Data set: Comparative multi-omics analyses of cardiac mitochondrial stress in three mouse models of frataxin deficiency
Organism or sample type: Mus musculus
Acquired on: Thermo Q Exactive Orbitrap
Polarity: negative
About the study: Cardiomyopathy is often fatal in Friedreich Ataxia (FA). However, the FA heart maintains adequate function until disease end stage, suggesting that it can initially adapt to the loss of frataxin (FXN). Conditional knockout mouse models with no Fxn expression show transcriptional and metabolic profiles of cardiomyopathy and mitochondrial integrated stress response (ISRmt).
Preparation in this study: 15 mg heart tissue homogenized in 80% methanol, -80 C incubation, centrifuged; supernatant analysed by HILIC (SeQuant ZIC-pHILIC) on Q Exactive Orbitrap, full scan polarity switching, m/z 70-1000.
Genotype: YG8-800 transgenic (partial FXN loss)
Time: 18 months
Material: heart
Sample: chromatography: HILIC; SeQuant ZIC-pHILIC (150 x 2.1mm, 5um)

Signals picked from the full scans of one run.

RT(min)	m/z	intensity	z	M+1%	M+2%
7.91	216.984	2.6e4	-	-	-
7.91	177.031	2.3e4	-	-	-
7.96	160.061	3.0e5	1	6	-
7.96	236.992	4.2e4	-	-	-
7.96	102.028	2.2e4	-	-	-
7.98	447.034	6.5e4	1	30	-
7.98	352.089	2.6e4	-	-	-
7.98	242.065	2.6e4	-	-	-
7.98	154.947	2.1e4	-	-	-
7.98	469.029	2.1e4	-	-	-
8.00	124.052	2.3e4	-	-	-
8.02	114.936	8.8e4	-	-	-
8.02	290.945	8.6e4	-	-	-
8.02	634.301	4.0e4	-	-	-
8.02	115.051	2.8e4	-	-	-
8.02	180.030	2.7e4	-	-	-
8.02	463.010	2.6e4	-	-	-
8.02	148.040	2.4e4	-	-	-
8.04	150.019	4.8e4	-	-	-
8.04	395.042	3.0e4	-	-	-
8.04	150.042	2.7e4	-	-	-
8.04	100.012	2.4e4	-	-	-
8.04	187.061	2.3e4	-	-	-
8.04	165.067	2.1e4	-	-	-
8.07	263.040	1.2e5	-	-	-
8.07	247.013	4.1e4	-	-	-
8.07	381.008	3.6e4	-	-	-
8.07	116.043	3.0e4	-	-	-
8.07	280.978	2.7e4	-	-	-
8.09	146.983	7.8e4	-	-	-
8.09	216.013	7.1e4	-	-	-
8.09	391.021	3.7e4	-	-	-
8.09	328.045	3.6e4	-	-	-
8.09	290.983	3.3e4	-	-	-
8.09	283.041	3.2e4	-	-	-
8.09	211.009	2.8e4	-	-	-
8.09	291.027	2.8e4	-	-	-
8.09	211.020	2.7e4	-	-	-
8.11	89.047	2.9e5	-	-	-
8.11	274.112	1.2e5	-	-	-
8.11	89.018	1.1e5	-	-	-
8.11	143.046	1.0e5	-	-	-
8.11	146.082	6.1e4	-	-	-
8.11	328.984	4.9e4	-	-	-
8.11	117.929	4.9e4	-	-	-
8.11	172.018	4.7e4	-	-	-
8.11	293.033	4.2e4	-	-	-
8.11	125.900	3.2e4	-	-	-
8.13	215.129	2.7e5	1	13	-
8.13	231.036	2.3e5	1	15	-
8.13	233.078	2.2e5	1	7	-
8.13	261.046	1.6e5	1	16	-
8.13	296.073	1.4e5	-	-	-
8.13	174.002	1.1e5	-	-	-
8.13	128.072	8.3e4	-	-	-
8.13	313.039	6.5e4	-	-	-
8.13	192.998	5.8e4	-	-	-
8.13	217.083	5.8e4	-	-	-
8.13	291.057	5.6e4	-	-	-
8.13	280.067	5.1e4	-	-	-
8.13	217.012	4.9e4	-	-	-
8.13	343.049	4.6e4	-	-	-
8.13	271.052	4.5e4	-	-	-
8.13	126.998	4.2e4	-	-	-
8.13	203.014	4.0e4	-	-	-
8.13	234.134	3.9e4	-	-	-
8.13	289.986	3.4e4	-	-	-
8.13	163.999	2.8e4	-	-	-
8.15	288.986	3.0e5	-	-	-
8.15	115.020	2.2e5	-	-	-
8.15	269.054	1.4e5	-	-	-
8.15	270.975	1.3e5	-	-	-
8.15	281.051	1.2e5	-	-	-
8.15	94.972	1.0e5	-	-	-
8.15	71.014	1.0e5	-	-	-
8.15	125.001	9.0e4	-	-	-
8.15	287.989	7.9e4	-	-	-
8.15	300.112	7.5e4	-	-	-
8.15	114.024	5.7e4	-	-	-
8.15	187.030	5.2e4	-	-	-
8.15	187.109	5.2e4	-	-	-
8.15	191.039	3.4e4	-	-	-
8.15	925.709	3.3e4	-	-	-
8.15	186.977	3.1e4	-	-	-
8.15	269.979	2.5e4	-	-	-
8.17	305.023	1.3e5	-	-	-
8.17	352.104	9.8e4	-	-	-
8.17	258.075	8.4e4	-	-	-
8.17	172.031	6.8e4	-	-	-
8.17	187.001	3.9e4	-	-	-
8.17	92.032	3.8e4	-	-	-
8.17	529.037	3.7e4	-	-	-
8.17	133.031	3.0e4	-	-	-
8.19	124.004	1.9e5	-	-	-
8.19	89.034	1.9e5	-	-	-
8.19	222.098	1.5e5	-	-	-
8.19	260.072	4.6e4	-	-	-
8.19	107.025	2.6e4	-	-	-
8.21	285.094	5.4e4	-	-	-
8.21	281.248	3.1e4	-	-	-
